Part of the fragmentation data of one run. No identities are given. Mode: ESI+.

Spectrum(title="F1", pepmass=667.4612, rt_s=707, mz=np.array([665.957, 467.311, 438.290, 117.095, 496.327, 175.137, 621.413, 467.812, 489.322, 554.378, 409.265, 447.288, 525.354, 505.330, 496.834, 157.127, 226.954, 563.371, 533.348, 504.330, 402.264, 511.335]), i=np.array([999, 380, 376, 321, 306, 304, 286, 284, 283, 273, 269, 254, 244, 230, 209, 191, 185, 180, 180, 178, 171, 168]))

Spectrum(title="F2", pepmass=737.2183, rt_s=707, mz=np.array([467.310, 438.289, 496.332, 117.096, 489.323, 431.285, 447.292, 402.263, 460.303, 679.461, 433.279, 518.346, 175.137, 409.269, 389.252, 489.825, 505.335, 547.367, 380.247, 723.485, 373.241, 525.353]), i=np.array([999, 858, 854, 838, 803, 802, 758, 750, 741, 739, 659, 631, 603, 569, 563, 527, 518, 516, 500, 494, 490, 483]))

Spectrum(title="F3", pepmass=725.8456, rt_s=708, mz=np.array([467.311, 438.291, 496.332, 409.269, 679.460, 447.293, 389.253, 505.336, 525.353, 621.419, 563.377, 117.096, 380.249, 467.814, 496.835, 186.128, 175.137, 554.372, 525.854, 438.790, 409.770, 583.392]), i=np.array([999, 931, 928, 852, 800, 776, 737, 727, 710, 705, 692, 595, 583, 570, 517, 454, 452, 449, 435, 414, 358, 353]))

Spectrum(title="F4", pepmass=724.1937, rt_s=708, mz=np.array([467.311, 438.290, 447.294, 496.330, 679.461, 409.269, 621.417, 563.379, 505.336, 525.352, 117.096, 380.248, 389.254, 467.813, 554.372, 175.137, 186.128, 409.771, 438.792, 525.855, 496.834, 233.178]), i=np.array([999, 941, 874, 792, 779, 739, 738, 735, 674, 641, 607, 568, 536, 495, 478, 468, 439, 400, 395, 385, 373, 369]))

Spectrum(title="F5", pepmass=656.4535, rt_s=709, mz=np.array([540.356, 482.315, 424.275, 395.257, 496.334, 511.334, 467.312, 489.320, 504.322, 117.096, 525.856, 409.267, 518.344, 526.346, 554.373, 505.331, 460.304, 533.344, 447.279, 497.327, 621.415, 439.276]), i=np.array([999, 993, 965, 830, 794, 787, 769, 766, 763, 741, 738, 720, 720, 705, 702, 698, 692, 692, 689, 686, 686, 674]))

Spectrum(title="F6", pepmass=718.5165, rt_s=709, mz=np.array([447.294, 505.335, 438.291, 409.270, 467.312, 175.137, 563.377, 117.096, 621.418, 679.463, 496.330, 389.254, 157.126, 380.249, 554.374, 525.353, 233.178, 714.978, 467.812, 186.128, 157.110, 438.793]), i=np.array([999, 950, 827, 812, 769, 746, 737, 698, 647, 634, 592, 505, 422, 388, 385, 373, 345, 318, 308, 306, 295, 291]))

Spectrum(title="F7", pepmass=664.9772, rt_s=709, mz=np.array([467.310, 438.291, 409.270, 117.095, 525.349, 554.378, 226.955, 447.292, 525.858, 496.330, 554.876, 563.374, 389.245, 467.810, 87.050, 663.447, 612.413, 621.419, 81.037, 645.179, 158.968, 175.137]), i=np.array([999, 936, 893, 801, 721, 687, 668, 631, 598, 584, 581, 575, 562, 532, 519, 517, 491, 487, 458, 458, 456, 456]))

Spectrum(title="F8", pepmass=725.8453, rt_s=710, mz=np.array([438.290, 467.311, 496.332, 447.294, 409.270, 621.419, 679.461, 505.336, 525.353, 389.254, 563.378, 467.813, 380.247, 117.096, 554.374, 438.792, 496.835, 409.772, 175.138, 186.128, 583.395, 525.856]), i=np.array([999, 984, 830, 801, 791, 724, 722, 719, 682, 662, 582, 564, 510, 498, 492, 460, 425, 421, 364, 342, 333, 331]))

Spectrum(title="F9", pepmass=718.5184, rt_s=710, mz=np.array([505.335, 438.290, 621.419, 563.378, 447.295, 409.268, 467.311, 496.331, 117.096, 175.136, 389.253, 679.464, 525.352, 380.249, 233.180, 554.374, 157.126, 313.203, 99.086, 186.129, 714.977, 438.796]), i=np.array([999, 977, 972, 965, 901, 888, 856, 806, 758, 741, 721, 713, 674, 610, 518, 507, 496, 447, 423, 418, 416, 379]))

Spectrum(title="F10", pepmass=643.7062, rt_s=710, mz=np.array([641.419, 640.914, 432.273, 640.410, 439.281, 641.685, 475.316, 490.321, 475.810, 424.273, 482.320, 460.799, 569.880, 577.377, 512.337, 409.266, 540.367, 405.250, 467.302, 525.345, 591.390, 555.861]), i=np.array([999, 933, 839, 835, 765, 713, 705, 678, 671, 636, 629, 573, 573, 545, 531, 527, 500, 492, 486, 479, 479, 475]))

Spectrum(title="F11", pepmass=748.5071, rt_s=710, mz=np.array([725.833, 725.498, 726.168, 726.502, 744.842, 745.180, 726.834, 745.512, 727.169, 745.856, 746.508, 727.501, 746.181, 117.098, 725.752, 726.291, 728.995, 725.590, 726.010]), i=np.array([999, 948, 653, 320, 146, 137, 119, 50, 47, 41, 39, 37, 30, 28, 27, 27, 25, 22, 21]))

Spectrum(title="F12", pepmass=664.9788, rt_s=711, mz=np.array([645.183, 438.290, 409.266, 496.336, 525.357, 226.957, 645.435, 467.309, 117.096, 393.214, 554.367, 447.294, 489.322, 583.392, 389.252, 460.301, 518.343, 175.135, 351.230, 621.412, 583.891, 467.813]), i=np.array([999, 772, 732, 708, 699, 623, 608, 565, 476, 476, 474, 444, 439, 438, 424, 421, 416, 403, 389, 383, 372, 359]))

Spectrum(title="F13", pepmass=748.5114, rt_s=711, mz=np.array([725.833, 725.500, 726.167, 726.502, 745.176, 726.834, 744.841, 745.509, 745.842, 727.171, 725.417, 744.505, 746.504]), i=np.array([999, 819, 653, 328, 153, 130, 120, 80, 41, 38, 34, 29, 26]))

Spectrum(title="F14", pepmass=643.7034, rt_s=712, mz=np.array([641.424, 640.418, 496.331, 540.359, 439.288, 526.342, 591.396, 424.275, 504.332, 467.304, 446.290, 640.909, 641.922, 117.097, 373.230, 460.300, 175.138, 554.372, 389.251, 496.832, 525.345, 612.421]), i=np.array([999, 808, 801, 737, 684, 629, 626, 623, 611, 595, 589, 567, 546, 542, 506, 506, 496, 490, 481, 472, 472, 472]))

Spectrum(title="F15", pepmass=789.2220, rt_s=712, mz=np.array([117.095, 533.348, 438.290, 467.309, 99.086, 446.286, 409.274, 417.271, 447.297, 389.251, 725.833, 725.498, 475.308, 446.789, 504.330, 737.498, 563.373, 637.409, 726.164, 157.125, 463.291, 562.378]), i=np.array([999, 911, 847, 835, 805, 740, 723, 717, 717, 713, 702, 685, 654, 591, 583, 526, 524, 515, 509, 503, 486, 479]))

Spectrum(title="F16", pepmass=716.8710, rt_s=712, mz=np.array([714.728, 714.977, 714.476, 505.338, 621.418, 496.335, 389.253, 409.271, 715.226, 117.095, 380.250, 467.314, 447.294, 175.138, 525.354, 438.291, 233.177, 563.377, 554.374, 679.461, 409.772, 583.397]), i=np.array([999, 999, 791, 530, 519, 483, 483, 480, 456, 448, 443, 416, 410, 395, 387, 366, 336, 316, 286, 274, 232, 229]))

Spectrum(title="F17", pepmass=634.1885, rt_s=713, mz=np.array([631.407, 117.094, 226.957, 511.832, 158.968, 540.362, 482.318, 525.858, 424.272, 467.311, 489.331, 438.281, 591.395, 621.425, 375.234, 525.353, 632.408, 496.330, 405.251, 463.293, 562.872, 371.244]), i=np.array([999, 964, 797, 726, 623, 623, 571, 563, 559, 551, 519, 507, 500, 480, 472, 468, 464, 440, 436, 432, 424, 417]))

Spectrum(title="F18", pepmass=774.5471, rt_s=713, mz=np.array([725.832, 725.495, 726.171, 438.289, 175.137, 467.307, 453.296, 496.332, 511.337, 424.273, 569.379, 482.816, 737.502, 621.419, 409.269, 679.459, 186.128, 366.230, 482.314, 419.263, 380.245, 447.294]), i=np.array([999, 874, 532, 460, 417, 416, 405, 360, 348, 325, 325, 305, 305, 299, 296, 291, 288, 285, 271, 263, 257, 249]))

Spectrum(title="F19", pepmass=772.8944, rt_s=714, mz=np.array([725.835, 725.500, 117.095, 726.168, 175.137, 767.513, 157.127, 563.375, 395.251, 651.432, 540.353, 438.286, 482.313, 726.502, 467.304, 737.504, 496.332, 87.050, 525.359, 505.337, 419.267, 115.081]), i=np.array([999, 680, 660, 504, 503, 498, 411, 404, 393, 375, 374, 370, 370, 370, 360, 360, 347, 337, 332, 330, 328, 325]))

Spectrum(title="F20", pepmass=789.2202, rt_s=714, mz=np.array([725.834, 475.312, 562.371, 157.127, 725.497, 389.251, 504.336, 505.340, 753.497, 446.288, 380.248, 467.313, 737.500, 563.382, 695.455, 409.270, 447.297, 504.835, 554.372, 637.415, 117.095, 496.328]), i=np.array([999, 904, 810, 798, 767, 734, 734, 724, 710, 688, 660, 652, 567, 557, 550, 535, 528, 523, 514, 502, 500, 500]))

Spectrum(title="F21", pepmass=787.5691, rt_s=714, mz=np.array([409.267, 475.303, 496.331, 446.286, 562.367, 389.251, 679.456, 463.289, 447.294, 563.376, 117.095, 175.134, 115.082, 417.267, 725.832, 737.500, 226.956, 725.487, 505.326, 695.451, 438.796, 521.333]), i=np.array([999, 924, 898, 781, 715, 632, 630, 611, 579, 550, 542, 542, 523, 497, 486, 481, 473, 473, 470, 470, 460, 438]))

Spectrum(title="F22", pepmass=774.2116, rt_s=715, mz=np.array([725.496, 725.835, 511.335, 99.085, 117.096, 424.275, 453.295, 409.268, 482.317, 467.310, 438.292, 726.172, 447.292, 540.358, 679.459, 395.254, 737.498, 525.355, 709.470, 651.422, 569.380, 419.261]), i=np.array([999, 747, 715, 558, 556, 538, 508, 481, 471, 468, 440, 439, 437, 421, 413, 407, 407, 391, 388, 379, 378, 376]))

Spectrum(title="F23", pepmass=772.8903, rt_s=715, mz=np.array([725.832, 725.496, 117.096, 726.167, 482.319, 737.502, 157.126, 563.374, 409.267, 438.287, 767.510, 380.251, 467.310, 453.292, 511.333, 175.137, 424.275, 709.471, 651.431, 233.177, 115.079, 389.251]), i=np.array([999, 693, 599, 542, 510, 507, 488, 448, 442, 436, 428, 424, 421, 415, 413, 407, 375, 363, 357, 351, 340, 334]))

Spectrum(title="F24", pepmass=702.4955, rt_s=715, mz=np.array([226.956, 117.096, 699.463, 504.327, 446.292, 467.316, 447.296, 175.136, 679.461, 505.333, 525.363, 700.457, 533.341, 133.091, 635.419, 403.251, 576.382, 490.311, 371.242, 99.084, 115.081, 526.356]), i=np.array([999, 742, 665, 649, 568, 546, 500, 480, 477, 464, 461, 453, 441, 439, 439, 433, 422, 414, 395, 392, 392, 386]))

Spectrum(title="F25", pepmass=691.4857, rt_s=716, mz=np.array([689.462, 688.959, 439.282, 519.332, 175.138, 115.079, 108.090, 117.096, 447.290, 233.177, 641.424, 688.451, 689.205, 468.302, 540.855, 689.713, 497.327, 504.328, 403.254, 525.349, 688.717, 577.375]), i=np.array([999, 977, 788, 690, 665, 630, 586, 561, 558, 548, 533, 533, 514, 511, 504, 501, 489, 463, 441, 441, 438, 432]))

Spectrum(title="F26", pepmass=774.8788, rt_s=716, mz=np.array([725.833, 725.500, 482.317, 117.096, 511.336, 438.291, 726.170, 453.296, 424.276, 409.269, 395.252, 467.310, 496.330, 175.136, 540.355, 482.818, 380.248, 99.086, 525.352, 447.298, 554.372, 505.336]), i=np.array([999, 709, 696, 635, 631, 609, 593, 579, 558, 532, 517, 509, 503, 454, 446, 429, 424, 418, 384, 383, 371, 369]))

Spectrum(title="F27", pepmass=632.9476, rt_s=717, mz=np.array([226.953, 158.969, 467.308, 631.407, 490.322, 409.269, 117.096, 432.275, 438.292, 526.352, 525.357, 475.308, 403.752, 505.325, 606.398, 447.287, 405.249, 583.394, 461.290, 468.310, 504.328, 439.786]), i=np.array([999, 817, 681, 652, 593, 571, 532, 519, 500, 431, 416, 413, 364, 357, 347, 344, 322, 320, 317, 315, 305, 303]))

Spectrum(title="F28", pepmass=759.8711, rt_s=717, mz=np.array([117.097, 380.247, 460.302, 467.313, 175.138, 496.334, 489.327, 409.265, 737.502, 665.443, 679.459, 431.283, 518.344, 186.128, 447.294, 438.292, 467.812, 402.261, 547.364, 563.375, 621.419, 433.281]), i=np.array([999, 911, 901, 885, 861, 780, 730, 716, 681, 647, 642, 640, 640, 628, 602, 600, 595, 568, 568, 532, 512, 492]))

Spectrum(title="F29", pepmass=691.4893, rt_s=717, mz=np.array([689.446, 117.096, 688.959, 461.299, 226.954, 563.370, 562.370, 409.268, 175.139, 504.330, 233.179, 657.438, 108.091, 533.347, 554.365, 670.965, 476.287, 605.404, 206.145, 525.347, 395.251, 447.293]), i=np.array([999, 867, 599, 549, 502, 447, 432, 430, 417, 402, 397, 397, 395, 395, 390, 387, 385, 380, 365, 362, 352, 352]))

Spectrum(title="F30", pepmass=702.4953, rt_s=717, mz=np.array([226.954, 699.460, 175.137, 438.293, 698.958, 117.096, 403.256, 402.258, 157.125, 681.955, 395.256, 233.175, 525.348, 679.454, 569.387, 505.332, 643.423, 483.312, 699.972, 496.328, 99.086, 447.289]), i=np.array([999, 966, 911, 904, 896, 882, 757, 742, 709, 654, 617, 606, 606, 599, 595, 580, 562, 558, 547, 525, 510, 496]))

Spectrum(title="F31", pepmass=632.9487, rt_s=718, mz=np.array([496.329, 631.405, 226.954, 158.970, 489.320, 461.289, 467.812, 525.854, 554.376, 482.325, 117.096, 563.375, 447.297, 438.789, 525.354, 90.981, 409.271, 432.275, 467.317, 519.343, 621.422, 554.875]), i=np.array([999, 977, 847, 650, 589, 582, 582, 569, 513, 501, 484, 476, 474, 442, 439, 437, 434, 430, 430, 427, 425, 405]))

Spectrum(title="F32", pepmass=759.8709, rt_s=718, mz=np.array([431.281, 489.324, 679.459, 460.304, 433.277, 737.509, 547.359, 380.249, 175.138, 117.096, 467.313, 438.292, 233.180, 402.266, 525.357, 496.332, 505.340, 157.125, 576.386, 563.379, 447.293, 389.254]), i=np.array([999, 877, 735, 732, 657, 656, 652, 635, 634, 630, 623, 606, 592, 572, 556, 539, 528, 499, 495, 493, 486, 481]))

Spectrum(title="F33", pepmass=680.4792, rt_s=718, mz=np.array([678.205, 677.407, 677.960, 677.457, 677.218, 678.448, 676.960, 175.139, 395.249, 133.091, 677.720, 562.376, 526.342, 653.400, 644.932, 467.312, 475.314, 667.201, 555.868, 584.389, 678.702, 359.232]), i=np.array([999, 908, 888, 848, 654, 613, 379, 330, 311, 302, 298, 281, 275, 262, 249, 245, 243, 241, 235, 224, 216, 213]))

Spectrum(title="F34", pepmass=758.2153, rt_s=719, mz=np.array([117.096, 438.289, 518.342, 447.291, 489.319, 467.312, 175.137, 460.302, 409.270, 389.251, 233.178, 679.458, 431.281, 554.378, 525.355, 99.086, 491.317, 547.365, 496.330, 737.507, 157.128, 621.418]), i=np.array([999, 728, 709, 619, 599, 598, 591, 591, 589, 568, 534, 525, 508, 505, 498, 474, 468, 466, 441, 438, 425, 412]))

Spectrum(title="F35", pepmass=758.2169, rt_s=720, mz=np.array([117.096, 518.347, 447.292, 723.484, 460.303, 402.262, 467.308, 489.324, 679.459, 99.086, 375.238, 496.328, 563.380, 433.280, 737.503, 549.365, 621.416, 409.270, 431.282, 157.127, 665.450, 175.137]), i=np.array([999, 835, 772, 769, 760, 699, 645, 597, 573, 567, 558, 547, 544, 540, 527, 522, 515, 510, 510, 507, 487, 477]))

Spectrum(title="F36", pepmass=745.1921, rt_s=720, mz=np.array([745.181, 725.833, 725.498, 726.171, 438.293, 496.328, 409.268, 467.312, 737.501, 726.499, 525.354, 389.250, 621.416, 447.293, 679.455, 175.136, 117.096, 496.837, 554.376, 467.813, 380.250, 186.129]), i=np.array([999, 251, 244, 138, 115, 112, 111, 107, 102, 88, 87, 79, 72, 71, 68, 68, 65, 62, 57, 56, 54, 52]))

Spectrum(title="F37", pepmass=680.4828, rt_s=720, mz=np.array([677.419, 677.215, 677.957, 678.207, 117.096, 677.709, 678.417, 482.310, 417.268, 475.312, 175.138, 133.092, 504.331, 591.393, 468.302, 432.273, 676.961, 461.288, 497.332, 226.955, 438.283, 507.315]), i=np.array([999, 790, 742, 732, 658, 637, 626, 465, 442, 423, 378, 373, 364, 343, 341, 340, 338, 331, 320, 313, 304, 304]))

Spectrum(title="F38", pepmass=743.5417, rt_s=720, mz=np.array([740.507, 725.834, 725.499, 740.845, 496.333, 740.173, 467.309, 438.294, 447.294, 679.460, 737.504, 117.096, 505.338, 175.137, 621.421, 409.269, 380.249, 389.254, 496.833, 740.243, 351.229, 583.396]), i=np.array([999, 950, 896, 785, 653, 637, 608, 556, 551, 539, 524, 489, 445, 430, 422, 407, 372, 362, 360, 354, 329, 324]))

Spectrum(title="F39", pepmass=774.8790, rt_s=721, mz=np.array([438.290, 467.310, 453.299, 737.504, 482.318, 511.338, 175.138, 496.328, 117.096, 424.274, 725.829, 767.512, 395.256, 725.506, 496.833, 726.171, 409.268, 453.797, 489.326, 679.458, 402.262, 540.359]), i=np.array([999, 908, 884, 764, 750, 735, 731, 727, 697, 659, 654, 650, 635, 613, 578, 554, 548, 537, 518, 513, 510, 500]))

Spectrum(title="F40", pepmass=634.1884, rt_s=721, mz=np.array([226.954, 467.310, 525.354, 490.317, 496.329, 158.968, 447.292, 438.287, 380.248, 409.269, 577.376, 461.296, 563.376, 631.399, 468.307, 467.813, 431.279, 133.091, 117.096, 551.340, 554.868, 519.341]), i=np.array([999, 913, 793, 741, 741, 625, 616, 606, 587, 587, 565, 519, 498, 496, 481, 470, 458, 453, 445, 445, 438, 436]))

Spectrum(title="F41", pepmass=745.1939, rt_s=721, mz=np.array([725.833, 438.289, 467.311, 525.349, 409.270, 496.331, 737.505, 679.463, 447.297, 726.171, 725.498, 117.096, 563.377, 505.337, 389.253, 380.248, 467.812, 496.831, 409.771, 438.793, 525.854, 554.372]), i=np.array([999, 929, 866, 826, 800, 756, 701, 683, 671, 637, 634, 626, 556, 553, 552, 548, 513, 473, 463, 441, 439, 433]))

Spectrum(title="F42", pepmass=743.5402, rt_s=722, mz=np.array([740.506, 409.271, 496.330, 505.337, 447.294, 389.253, 467.312, 438.291, 737.506, 525.352, 725.499, 679.457, 621.419, 117.095, 563.376, 740.175, 380.249, 186.128, 725.834, 467.810, 738.507, 740.245]), i=np.array([999, 844, 828, 816, 793, 782, 767, 765, 737, 731, 719, 711, 707, 680, 676, 619, 617, 602, 575, 505, 493, 487]))

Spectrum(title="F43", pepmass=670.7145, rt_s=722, mz=np.array([667.447, 555.364, 667.693, 117.094, 667.200, 511.337, 533.348, 482.316, 417.262, 490.316, 157.128, 562.366, 395.256, 591.397, 656.188, 381.239, 591.900, 562.877, 475.301, 447.289, 526.848, 405.251]), i=np.array([999, 800, 774, 753, 714, 534, 534, 509, 492, 488, 434, 432, 422, 403, 401, 383, 370, 358, 350, 347, 341, 339]))

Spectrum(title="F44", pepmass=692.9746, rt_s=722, mz=np.array([692.967, 691.470, 467.313, 133.092, 409.268, 583.393, 389.252, 87.048, 505.327, 497.317, 177.113, 679.458, 166.093, 175.139, 621.415, 417.264, 489.322, 117.096, 483.312, 620.408, 447.294, 554.873]), i=np.array([999, 176, 128, 121, 113, 112, 109, 102, 102, 102, 98, 94, 93, 90, 89, 88, 84, 83, 82, 81, 79, 79]))

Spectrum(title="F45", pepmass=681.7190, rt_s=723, mz=np.array([468.296, 117.097, 417.262, 504.327, 395.255, 569.377, 679.459, 99.086, 432.270, 562.376, 598.412, 157.129, 548.354, 403.254, 133.092, 438.287, 453.296, 519.332, 628.413, 653.411, 446.290, 439.277]), i=np.array([999, 962, 934, 730, 720, 672, 660, 612, 608, 601, 599, 582, 573, 561, 546, 543, 532, 532, 532, 529, 527, 525]))

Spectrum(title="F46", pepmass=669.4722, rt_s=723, mz=np.array([666.210, 666.460, 666.709, 665.955, 666.954, 667.447, 667.202, 226.955, 117.097, 446.289, 667.700, 637.419, 511.340, 504.328, 439.285, 158.968, 453.291, 468.304, 438.793, 424.274, 525.349, 151.089]), i=np.array([999, 966, 619, 602, 401, 323, 288, 209, 189, 156, 149, 138, 120, 111, 110, 106, 103, 103, 92, 91, 91, 89]))

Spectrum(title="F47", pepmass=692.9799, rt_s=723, mz=np.array([467.814, 117.096, 438.290, 453.296, 554.371, 389.252, 518.344, 525.352, 313.203, 467.305, 175.136, 497.325, 612.420, 226.955, 447.289, 621.422, 576.389, 115.077, 583.391, 606.400, 540.353, 584.392]), i=np.array([999, 921, 852, 852, 771, 715, 713, 682, 659, 654, 634, 604, 604, 593, 567, 565, 559, 556, 551, 540, 537, 534]))

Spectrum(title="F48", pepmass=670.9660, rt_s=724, mz=np.array([606.399, 667.450, 533.348, 562.371, 175.138, 669.430, 446.286, 417.265, 388.248, 117.096, 504.330, 226.955, 526.343, 584.390, 468.308, 432.280, 347.210, 490.320, 410.260, 489.323, 463.291, 621.412]), i=np.array([999, 943, 925, 893, 745, 739, 727, 720, 717, 704, 660, 639, 637, 611, 598, 570, 544, 538, 533, 531, 498, 494]))

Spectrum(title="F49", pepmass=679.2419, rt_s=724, mz=np.array([677.413, 677.214, 475.303, 676.957, 677.724, 410.261, 504.331, 577.371, 497.319, 366.233, 519.338, 591.390, 562.373, 659.947, 446.285, 115.080, 482.321, 525.354, 659.448, 133.092, 157.126, 388.245]), i=np.array([999, 926, 615, 582, 442, 432, 430, 430, 419, 410, 410, 400, 396, 381, 374, 373, 366, 359, 359, 356, 354, 354]))

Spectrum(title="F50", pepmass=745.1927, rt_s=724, mz=np.array([745.184, 438.291, 496.332, 737.504, 467.311, 409.270, 447.295, 525.354, 505.338, 563.382, 621.419, 679.461, 117.097, 389.253, 467.814, 380.249, 496.835, 583.399, 175.138, 554.378, 525.854, 186.128]), i=np.array([999, 137, 101, 99, 96, 93, 84, 83, 82, 74, 73, 73, 67, 67, 66, 64, 61, 53, 53, 48, 47, 47]))

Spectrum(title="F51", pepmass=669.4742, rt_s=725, mz=np.array([666.210, 666.456, 666.706, 665.963, 666.955, 667.451, 533.351, 505.334, 439.287, 446.291, 388.248, 417.266, 424.278, 667.200, 395.259, 526.347, 133.092, 497.325, 226.955, 467.313, 410.257, 583.392]), i=np.array([999, 924, 434, 433, 333, 193, 147, 137, 121, 117, 117, 110, 107, 107, 106, 106, 105, 104, 103, 100, 90, 90]))

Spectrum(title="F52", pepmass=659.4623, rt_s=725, mz=np.array([656.191, 656.443, 655.941, 656.696, 482.317, 467.314, 424.276, 554.377, 645.185, 645.437, 438.292, 389.252, 525.857, 505.333, 117.096, 453.296, 496.334, 627.431, 439.285, 497.323, 656.940, 554.878]), i=np.array([999, 752, 610, 514, 450, 375, 349, 345, 343, 339, 334, 305, 304, 300, 288, 288, 280, 277, 259, 251, 249, 242]))

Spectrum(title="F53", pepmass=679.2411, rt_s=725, mz=np.array([677.463, 677.414, 659.947, 677.215, 475.308, 117.096, 659.454, 175.137, 496.335, 115.079, 659.696, 424.278, 512.329, 447.294, 677.698, 505.331, 607.408, 534.349, 591.388, 446.286, 634.411, 504.330]), i=np.array([999, 687, 562, 490, 486, 471, 418, 411, 401, 365, 364, 348, 336, 334, 333, 329, 320, 319, 318, 311, 305, 301]))

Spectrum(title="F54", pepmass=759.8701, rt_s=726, mz=np.array([467.312, 117.096, 431.279, 518.345, 438.291, 525.353, 737.503, 496.334, 460.303, 489.324, 409.269, 723.486, 547.364, 665.443, 402.261, 175.136, 447.297, 679.461, 491.319, 433.279, 563.375, 607.402]), i=np.array([999, 903, 857, 764, 763, 754, 746, 744, 743, 743, 728, 710, 639, 632, 613, 598, 597, 585, 521, 508, 508, 495]))

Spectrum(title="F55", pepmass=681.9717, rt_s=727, mz=np.array([511.337, 438.288, 679.450, 117.096, 496.333, 547.364, 389.253, 175.137, 680.459, 599.397, 447.294, 467.309, 621.412, 417.263, 482.319, 504.324, 446.290, 512.327, 540.357, 534.341, 99.085, 489.319]), i=np.array([999, 957, 957, 938, 858, 824, 797, 768, 745, 682, 680, 619, 616, 611, 594, 594, 590, 582, 543, 541, 534, 529]))

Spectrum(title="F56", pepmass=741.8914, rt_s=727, mz=np.array([438.291, 467.311, 525.352, 737.503, 496.334, 409.269, 447.294, 679.460, 117.096, 505.336, 621.420, 554.373, 389.255, 563.375, 467.813, 380.250, 175.137, 409.772, 496.832, 525.854, 351.226, 438.792]), i=np.array([999, 971, 925, 833, 818, 816, 796, 759, 683, 679, 646, 640, 626, 553, 538, 489, 473, 425, 395, 395, 379, 374]))

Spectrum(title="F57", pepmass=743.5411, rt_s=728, mz=np.array([496.331, 438.290, 505.336, 447.294, 409.270, 467.311, 737.501, 679.460, 525.351, 389.253, 117.096, 175.136, 621.417, 563.377, 554.372, 467.811, 496.833, 438.792, 409.771, 380.250, 583.394, 233.179]), i=np.array([999, 991, 866, 853, 849, 840, 822, 771, 747, 720, 670, 602, 599, 595, 524, 509, 498, 484, 474, 439, 433, 416]))

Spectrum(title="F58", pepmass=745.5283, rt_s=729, mz=np.array([467.311, 496.331, 438.291, 409.268, 737.503, 679.460, 525.352, 447.294, 389.253, 505.336, 621.418, 467.812, 380.248, 117.096, 563.377, 554.374, 496.833, 175.137, 525.854, 438.790, 186.128, 583.394]), i=np.array([999, 798, 795, 714, 679, 605, 600, 592, 572, 497, 490, 458, 455, 454, 435, 425, 396, 382, 365, 358, 348, 335]))

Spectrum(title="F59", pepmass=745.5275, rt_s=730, mz=np.array([745.516, 438.292, 467.314, 496.333, 409.270, 447.295, 737.505, 525.354, 380.249, 563.378, 505.335, 621.421, 679.462, 117.097, 389.253, 554.375, 467.815, 496.836, 438.793, 409.772, 175.137, 525.854]), i=np.array([999, 169, 146, 133, 123, 120, 111, 103, 95, 87, 81, 81, 80, 78, 77, 76, 74, 68, 64, 62, 62, 57]))

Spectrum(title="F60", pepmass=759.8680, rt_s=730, mz=np.array([759.857, 438.290, 460.303, 496.332, 467.312, 431.283, 489.327, 402.262, 518.345, 117.096, 737.503, 409.269, 175.139, 547.367, 433.279, 389.253, 447.297, 679.461, 525.353, 505.335, 665.449, 723.488]), i=np.array([999, 68, 66, 62, 62, 61, 61, 53, 53, 48, 43, 42, 42, 41, 39, 39, 38, 37, 37, 36, 36, 35]))

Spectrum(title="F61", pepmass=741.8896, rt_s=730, mz=np.array([438.291, 496.333, 467.312, 409.270, 737.501, 447.296, 679.460, 525.354, 505.335, 621.421, 554.375, 117.096, 563.377, 389.254, 496.833, 467.814, 583.394, 175.137, 380.249, 438.792, 186.129, 233.179]), i=np.array([999, 967, 938, 902, 823, 779, 721, 708, 703, 656, 634, 634, 602, 576, 551, 512, 503, 491, 490, 426, 406, 404]))

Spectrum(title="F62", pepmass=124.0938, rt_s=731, mz=np.array([124.092, 122.101, 83.066, 107.076, 121.091, 79.059, 106.074]), i=np.array([999, 342, 309, 130, 114, 65, 54]))

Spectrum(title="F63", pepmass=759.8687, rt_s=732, mz=np.array([489.320, 117.095, 438.288, 467.309, 496.333, 460.300, 431.282, 737.505, 409.269, 402.263, 518.347, 447.293, 525.352, 679.459, 547.362, 389.254, 505.339, 433.276, 723.483, 438.791, 157.128, 665.443]), i=np.array([999, 920, 918, 871, 816, 783, 766, 758, 744, 721, 701, 640, 611, 602, 594, 585, 585, 578, 537, 523, 513, 507]))

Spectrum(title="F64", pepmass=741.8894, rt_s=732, mz=np.array([438.289, 467.310, 496.331, 409.270, 525.353, 505.338, 447.295, 737.502, 679.460, 389.254, 554.374, 621.419, 467.814, 380.248, 186.129, 496.831, 563.376, 117.096, 438.795, 740.244, 175.136, 583.395]), i=np.array([999, 850, 848, 830, 738, 721, 692, 681, 640, 611, 559, 553, 510, 500, 498, 490, 484, 466, 428, 402, 394, 364]))

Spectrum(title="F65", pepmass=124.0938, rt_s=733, mz=np.array([124.091, 83.065, 122.100, 107.067, 79.060, 106.067, 121.092]), i=np.array([999, 293, 235, 148, 61, 60, 47]))

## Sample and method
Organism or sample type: Mus musculus
Mass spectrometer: impact
Sample: method: LC-MS C18 positive ESI, maXis Impact; infection phase: post; latitude and longitude as deposited: 32.84 N, 117.26 W; time: day 21 post-infection; material: feces; extract: 50% methanol; health: Chagas disease (infected); treatment: Trypanosoma cruzi infection (CL+Luc)
Keywords: Chagas, fecal, Trypanosoma cruzi
